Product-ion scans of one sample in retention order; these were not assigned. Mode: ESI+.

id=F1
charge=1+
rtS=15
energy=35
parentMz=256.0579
mass/charge;Intensity
52.9056;2.8
73.8935;2.9
99.0406;3.1
109.1274;3.0
165.1392;4.1
166.9749;15.3
193.1332;100.0
212.0324;52.4
212.1099;4.1
212.1277;6.7
215.0754;3.8
239.1384;65.8
END

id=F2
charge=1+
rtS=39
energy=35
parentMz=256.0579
mass/charge;Intensity
62.9823;3.0
74.9408;3.7
89.0601;3.5
125.9023;3.7
165.1389;6.2
166.9746;19.9
191.9685;3.3
193.1330;100.0
210.2408;3.2
212.0324;59.2
212.1281;10.5
221.1276;7.2
239.1386;69.7
END

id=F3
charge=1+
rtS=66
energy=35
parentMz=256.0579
mass/charge;Intensity
77.9164;3.1
90.0617;3.1
165.1392;6.4
166.9748;17.3
176.1080;5.1
193.1331;100.0
212.0324;40.7
212.1295;12.9
221.1288;5.6
239.1385;64.3
END

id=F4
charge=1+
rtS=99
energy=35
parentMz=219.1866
mass/charge;Intensity
78.0235;0.5
219.1866;100.0
END

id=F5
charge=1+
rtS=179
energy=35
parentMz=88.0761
mass/charge;Intensity
55.5489;12.3
57.3674;13.4
58.5424;15.6
70.0661;22.8
72.0813;100.0
72.2128;15.9
72.5182;20.1
END

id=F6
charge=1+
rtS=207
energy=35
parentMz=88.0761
mass/charge;Intensity
50.4473;13.1
54.9530;13.1
58.2221;13.0
59.8372;13.3
69.8840;12.8
72.0813;100.0
78.8277;15.8
END

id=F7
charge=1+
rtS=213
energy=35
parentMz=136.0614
mass/charge;Intensity
119.0352;1.1
136.0615;100.0
END

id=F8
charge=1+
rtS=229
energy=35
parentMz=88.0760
mass/charge;Intensity
56.3360;11.7
72.0814;100.0
81.4003;12.6
END

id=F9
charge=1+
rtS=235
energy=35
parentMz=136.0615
mass/charge;Intensity
119.0354;1.2
136.0615;100.0
END

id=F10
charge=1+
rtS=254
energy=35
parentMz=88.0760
mass/charge;Intensity
53.0565;8.3
58.0237;9.4
70.0658;30.8
72.0813;100.0
END

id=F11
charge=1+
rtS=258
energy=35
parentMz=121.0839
mass/charge;Intensity
100.0249;100.0
101.1349;39.7
117.1513;35.5
118.0353;97.3
END

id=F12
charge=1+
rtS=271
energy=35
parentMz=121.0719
mass/charge;Intensity
61.0403;100.0
END

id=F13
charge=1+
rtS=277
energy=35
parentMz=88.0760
mass/charge;Intensity
70.0656;18.6
88.0760;100.0
END

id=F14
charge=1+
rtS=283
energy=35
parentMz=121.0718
mass/charge;Intensity
51.2353;26.5
71.0273;27.9
72.6464;24.6
100.0247;100.0
108.3478;29.7
118.0350;96.5
END

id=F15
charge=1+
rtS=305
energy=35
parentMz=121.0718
mass/charge;Intensity
51.9922;20.2
53.8923;18.8
59.0378;23.0
69.0361;25.7
100.0247;100.0
118.0350;90.1
END

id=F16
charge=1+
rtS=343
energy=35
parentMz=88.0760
mass/charge;Intensity
68.2580;10.1
71.5709;9.3
72.0813;100.0
79.1257;12.1
END

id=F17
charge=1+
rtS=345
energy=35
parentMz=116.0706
mass/charge;Intensity
70.0657;100.0
116.0706;47.2
END

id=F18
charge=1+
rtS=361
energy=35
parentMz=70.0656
mass/charge;Intensity
68.0501;1.5
70.0657;100.0
END

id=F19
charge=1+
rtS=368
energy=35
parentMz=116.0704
mass/charge;Intensity
70.0657;100.0
116.0706;45.4
END

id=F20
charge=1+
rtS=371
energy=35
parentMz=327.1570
mass/charge;Intensity
212.0946;100.0
END

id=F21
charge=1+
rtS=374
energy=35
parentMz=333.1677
mass/charge;Intensity
212.0946;100.0
END

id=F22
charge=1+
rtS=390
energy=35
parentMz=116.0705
mass/charge;Intensity
70.0657;100.0
116.0707;46.7
END

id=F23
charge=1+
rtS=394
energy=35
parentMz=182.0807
mass/charge;Intensity
70.0376;26.0
83.0431;17.6
84.0533;21.1
86.0966;100.0
END

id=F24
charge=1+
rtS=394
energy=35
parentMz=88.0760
mass/charge;Intensity
50.3329;9.8
53.0855;10.7
56.9076;12.7
67.5046;12.7
72.0813;100.0
73.7589;11.6
END

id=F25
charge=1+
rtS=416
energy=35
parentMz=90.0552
mass/charge;Intensity
50.1428;9.7
58.7531;10.8
72.0814;100.0
90.0554;56.8
END

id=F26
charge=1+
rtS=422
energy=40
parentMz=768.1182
mass/charge;Intensity
92.9237;5.4
126.0217;100.0
204.9900;5.2
251.0359;82.9
258.7842;7.0
330.1653;5.7
END

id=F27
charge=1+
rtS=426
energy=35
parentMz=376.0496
mass/charge;Intensity
126.0218;100.0
END

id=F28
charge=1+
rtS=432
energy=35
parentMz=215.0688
mass/charge;Intensity
90.0553;100.0
126.0218;22.0
END

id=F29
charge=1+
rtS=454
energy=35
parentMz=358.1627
mass/charge;Intensity
212.0945;100.0
END

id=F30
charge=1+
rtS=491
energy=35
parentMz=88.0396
mass/charge;Intensity
58.5392;14.2
72.0813;100.0
END

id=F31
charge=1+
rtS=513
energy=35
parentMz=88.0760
mass/charge;Intensity
52.4362;13.7
64.9795;11.5
72.0812;100.0
END

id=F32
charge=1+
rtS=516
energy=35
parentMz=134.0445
mass/charge;Intensity
89.0435;90.3
90.0466;100.0
91.0546;88.0
91.2870;100.0
108.4959;56.1
END

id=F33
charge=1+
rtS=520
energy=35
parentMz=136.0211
mass/charge;Intensity
61.2557;77.9
62.6579;83.6
70.6434;100.0
82.9300;88.5
84.2909;82.6
98.8207;88.9
END

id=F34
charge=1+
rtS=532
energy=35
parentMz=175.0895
mass/charge;Intensity
88.0221;89.6
131.0357;65.0
140.0717;71.9
141.9772;53.2
159.0766;100.0
END

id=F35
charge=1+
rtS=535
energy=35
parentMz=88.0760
mass/charge;Intensity
65.2106;18.2
70.0658;22.7
72.0814;100.0
END

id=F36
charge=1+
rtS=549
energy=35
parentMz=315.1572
mass/charge;Intensity
212.0945;100.0
END

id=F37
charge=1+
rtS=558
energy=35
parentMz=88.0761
mass/charge;Intensity
57.0024;17.5
57.6390;17.3
62.8741;18.2
72.0813;100.0
73.0658;26.3
END

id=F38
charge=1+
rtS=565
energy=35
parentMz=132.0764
mass/charge;Intensity
78.0090;12.2
86.0606;33.1
86.0966;89.1
90.0554;100.0
132.0771;91.0
END

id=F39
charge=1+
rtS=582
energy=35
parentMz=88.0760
mass/charge;Intensity
50.5931;9.1
51.4435;8.4
57.2403;7.9
72.0813;100.0
75.9347;11.9
80.7715;9.6
END

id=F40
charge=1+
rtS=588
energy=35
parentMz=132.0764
mass/charge;Intensity
86.0605;45.3
86.0969;83.0
90.0553;89.1
114.0549;13.0
132.0768;100.0
END

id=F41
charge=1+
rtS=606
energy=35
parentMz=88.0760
mass/charge;Intensity
58.4400;11.9
62.8640;11.0
72.0814;100.0
END

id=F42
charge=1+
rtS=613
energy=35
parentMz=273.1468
mass/charge;Intensity
212.0945;100.0
END

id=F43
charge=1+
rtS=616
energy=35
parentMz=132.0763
mass/charge;Intensity
86.0604;31.1
86.0971;79.1
90.0552;100.0
114.0555;25.5
132.0762;81.7
END

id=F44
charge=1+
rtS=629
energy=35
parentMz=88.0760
mass/charge;Intensity
50.5722;11.8
54.2601;12.2
65.0591;13.1
65.7479;14.3
72.0812;100.0
END

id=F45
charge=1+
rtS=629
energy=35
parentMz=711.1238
mass/charge;Intensity
130.0499;19.9
163.2055;8.2
177.0325;51.9
179.0484;14.8
199.0706;9.1
209.0049;13.4
211.0191;14.2
231.0426;100.0
235.0209;30.8
265.0308;13.7
288.0637;11.6
355.0758;17.4
502.7250;8.9
646.0834;8.5
END

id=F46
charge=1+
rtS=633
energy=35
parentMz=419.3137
mass/charge;Intensity
57.0706;20.6
71.0861;63.0
85.1015;32.4
149.0230;100.0
END

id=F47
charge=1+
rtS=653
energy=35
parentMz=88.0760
mass/charge;Intensity
61.0495;13.6
61.4874;15.0
72.0813;100.0
73.0845;18.6
END

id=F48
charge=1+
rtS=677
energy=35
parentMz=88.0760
mass/charge;Intensity
72.0813;100.0
END

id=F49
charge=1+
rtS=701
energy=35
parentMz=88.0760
mass/charge;Intensity
52.2587;12.2
61.3414;15.6
64.8758;12.6
68.8273;11.9
69.8770;15.7
72.0813;100.0
73.0849;30.8
75.2692;14.0
77.9397;13.8
END

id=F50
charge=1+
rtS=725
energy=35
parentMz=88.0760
mass/charge;Intensity
61.0656;12.7
72.0812;100.0
73.0848;23.6
83.0211;13.2
END

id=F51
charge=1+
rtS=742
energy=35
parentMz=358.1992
mass/charge;Intensity
212.0945;100.0
END

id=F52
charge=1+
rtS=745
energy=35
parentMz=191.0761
mass/charge;Intensity
84.0812;33.0
103.1262;1.3
108.9043;1.8
116.0707;1.6
117.0740;2.3
128.0703;2.7
129.1028;1.4
130.0860;20.6
147.1116;3.6
191.0763;100.0
END

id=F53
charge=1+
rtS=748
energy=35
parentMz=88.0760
mass/charge;Intensity
55.0191;17.1
62.5315;16.7
72.0813;100.0
73.0847;44.0
END

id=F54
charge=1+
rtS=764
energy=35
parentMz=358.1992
mass/charge;Intensity
212.0945;100.0
END

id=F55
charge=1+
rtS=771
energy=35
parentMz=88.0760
mass/charge;Intensity
56.4615;18.4
60.0337;18.4
72.0813;100.0
END

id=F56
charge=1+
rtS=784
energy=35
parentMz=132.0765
mass/charge;Intensity
86.0969;100.0
90.0554;54.0
114.0555;30.6
132.0765;58.6
END

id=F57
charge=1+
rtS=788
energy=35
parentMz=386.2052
mass/charge;Intensity
60.0563;2.9
68.9981;2.0
70.0660;6.5
116.0713;5.9
130.0983;3.8
157.1087;2.3
158.0930;4.4
175.1187;100.0
212.0946;89.8
341.9863;2.3
END

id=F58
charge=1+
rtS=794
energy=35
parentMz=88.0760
mass/charge;Intensity
57.5074;16.1
58.0972;12.5
72.0814;100.0
END

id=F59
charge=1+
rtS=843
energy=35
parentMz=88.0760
mass/charge;Intensity
58.4426;17.1
59.5508;15.7
60.1955;20.4
60.4414;17.1
60.5539;17.2
60.9031;17.3
72.0812;100.0
73.0846;50.8
END

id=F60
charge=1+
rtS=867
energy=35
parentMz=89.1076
mass/charge;Intensity
72.0450;3.7
72.0813;100.0
END

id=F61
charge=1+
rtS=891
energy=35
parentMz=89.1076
mass/charge;Intensity
72.0813;100.0
END

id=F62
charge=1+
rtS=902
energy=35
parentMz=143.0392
mass/charge;Intensity
78.9971;2.8
81.0488;2.6
90.0989;2.4
97.0078;14.6
120.0236;100.0
124.9376;5.9
END

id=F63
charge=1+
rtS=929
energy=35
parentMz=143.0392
mass/charge;Intensity
97.0077;17.9
98.0603;3.3
102.0135;5.1
120.0236;100.0
124.9383;3.9
END

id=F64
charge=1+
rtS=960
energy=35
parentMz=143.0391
mass/charge;Intensity
97.0077;13.3
102.0138;3.8
120.0235;100.0
124.9378;2.3
143.0399;3.8
END

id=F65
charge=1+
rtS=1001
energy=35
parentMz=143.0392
mass/charge;Intensity
78.9973;2.1
97.0078;11.8
97.1016;2.2
98.0606;2.1
102.0133;5.7
120.0236;100.0
120.0575;2.3
124.9375;4.0
143.0393;3.9
END

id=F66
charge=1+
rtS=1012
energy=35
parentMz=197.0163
mass/charge;Intensity
94.9413;4.1
132.9659;6.4
150.9763;12.1
155.9905;4.9
162.1335;4.9
174.0008;100.0
174.9848;89.3
184.1986;6.3
192.0112;9.1
END

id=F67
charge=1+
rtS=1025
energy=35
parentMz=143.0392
mass/charge;Intensity
97.0077;17.2
97.1019;2.1
102.0136;2.1
120.0236;100.0
124.9376;3.0
143.0390;4.3
END

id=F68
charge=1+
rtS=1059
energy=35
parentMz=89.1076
mass/charge;Intensity
72.0813;100.0
END

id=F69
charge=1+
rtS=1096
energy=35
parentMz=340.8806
mass/charge;Intensity
128.9534;100.0
234.9173;5.2
END

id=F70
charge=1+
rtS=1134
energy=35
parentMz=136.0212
mass/charge;Intensity
65.0884;3.4
110.9622;4.5
136.0213;100.0
END

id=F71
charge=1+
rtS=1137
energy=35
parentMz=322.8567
mass/charge;Intensity
94.9300;5.8
160.9010;100.0
176.8750;59.3
END

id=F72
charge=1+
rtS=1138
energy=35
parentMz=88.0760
mass/charge;Intensity
52.0918;18.0
65.1848;19.3
70.0666;17.9
72.0813;100.0
73.0847;46.7
75.3269;20.7
81.1937;19.0
END

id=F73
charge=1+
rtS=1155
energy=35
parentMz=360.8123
mass/charge;Intensity
160.9010;15.8
176.8750;100.0
END

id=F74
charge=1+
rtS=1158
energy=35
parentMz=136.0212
mass/charge;Intensity
53.9111;2.4
60.0388;2.5
136.0213;100.0
END

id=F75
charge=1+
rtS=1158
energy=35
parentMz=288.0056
mass/charge;Intensity
55.6802;29.3
71.3475;29.5
82.3679;30.0
91.2519;32.9
91.2859;57.9
119.0853;50.9
133.3574;38.0
159.3092;38.1
197.1170;35.7
213.6082;34.6
243.9804;100.0
END

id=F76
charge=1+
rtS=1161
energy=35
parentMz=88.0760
mass/charge;Intensity
59.0601;3.0
70.0657;18.3
73.0521;1.9
88.0760;100.0
END

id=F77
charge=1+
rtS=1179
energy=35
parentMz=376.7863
mass/charge;Intensity
176.8514;2.9
176.8750;100.0
END

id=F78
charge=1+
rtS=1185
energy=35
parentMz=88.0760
mass/charge;Intensity
55.1311;2.4
66.5705;2.4
68.1960;2.8
70.0656;17.0
88.0760;100.0
END

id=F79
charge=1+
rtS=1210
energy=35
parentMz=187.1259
mass/charge;Intensity
61.9092;7.5
83.0857;18.6
88.0219;49.4
120.9571;10.1
128.9534;100.0
146.9248;20.3
187.1252;50.9
END

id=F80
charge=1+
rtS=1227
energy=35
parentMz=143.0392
mass/charge;Intensity
69.9622;2.0
81.0061;2.2
97.0080;16.3
97.1022;3.6
98.0605;2.5
102.0136;4.3
120.0236;100.0
120.0568;2.3
143.0408;3.4
END

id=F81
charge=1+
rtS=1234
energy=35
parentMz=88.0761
mass/charge;Intensity
51.5337;17.8
51.7038;17.3
54.4503;19.2
54.4576;17.2
55.0369;19.4
56.7634;21.9
57.4773;20.8
64.2995;19.6
64.5384;20.6
65.1878;20.0
72.0816;100.0
72.3588;20.3
78.2083;26.5
END

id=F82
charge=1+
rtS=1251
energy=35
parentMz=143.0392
mass/charge;Intensity
97.0080;14.6
102.0135;2.2
120.0236;100.0
143.0388;2.8
END

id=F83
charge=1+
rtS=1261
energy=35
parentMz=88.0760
mass/charge;Intensity
66.3580;17.7
72.0814;100.0
END

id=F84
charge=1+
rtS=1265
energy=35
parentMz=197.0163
mass/charge;Intensity
62.0174;4.4
150.9765;10.8
161.1324;5.8
174.0006;98.2
174.9846;100.0
192.0115;9.2
END

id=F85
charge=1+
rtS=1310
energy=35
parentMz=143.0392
mass/charge;Intensity
97.0078;14.5
97.1017;4.6
102.0131;5.7
120.0236;100.0
124.9385;2.2
125.0961;2.2
143.0389;2.7
END

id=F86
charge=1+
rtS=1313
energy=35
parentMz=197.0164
mass/charge;Intensity
60.0820;3.8
80.9668;3.8
132.9662;7.0
150.9762;10.0
174.0008;100.0
174.9848;94.8
END

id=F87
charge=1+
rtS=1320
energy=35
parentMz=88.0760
mass/charge;Intensity
52.2711;14.8
54.9593;18.0
63.9915;17.1
72.0814;100.0
END

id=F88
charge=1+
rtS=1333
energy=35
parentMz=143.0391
mass/charge;Intensity
97.0079;16.1
97.1014;3.4
102.0130;4.5
120.0236;100.0
124.9375;2.0
143.0393;2.9
END

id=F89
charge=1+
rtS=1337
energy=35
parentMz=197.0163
mass/charge;Intensity
118.0769;4.6
141.0528;4.5
150.9763;11.5
174.0007;93.0
174.9847;100.0
184.9828;4.9
END

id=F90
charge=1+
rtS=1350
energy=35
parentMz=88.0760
mass/charge;Intensity
58.0203;16.0
72.0814;100.0
82.0950;19.2
END

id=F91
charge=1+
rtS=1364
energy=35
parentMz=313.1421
mass/charge;Intensity
91.0546;100.0
91.0772;2.3
144.9277;2.3
149.0231;43.1
176.1067;3.9
193.1335;10.5
194.1189;2.0
221.1296;2.5
239.1382;2.9
243.1496;2.4
END

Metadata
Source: Mus musculus
Instrument: Thermo Q Exactive Orbitrap
Preparation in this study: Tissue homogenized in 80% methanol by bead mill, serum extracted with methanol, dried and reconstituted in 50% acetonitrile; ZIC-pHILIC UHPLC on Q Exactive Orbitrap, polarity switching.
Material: fetal heart
Health: diabetic pregnancy (hyperglycemic)
Treatment: 13C-glucose infusion of dam for 3 hours
Genotype: Akita diabetic dam
Time: embryonic day 12
Study: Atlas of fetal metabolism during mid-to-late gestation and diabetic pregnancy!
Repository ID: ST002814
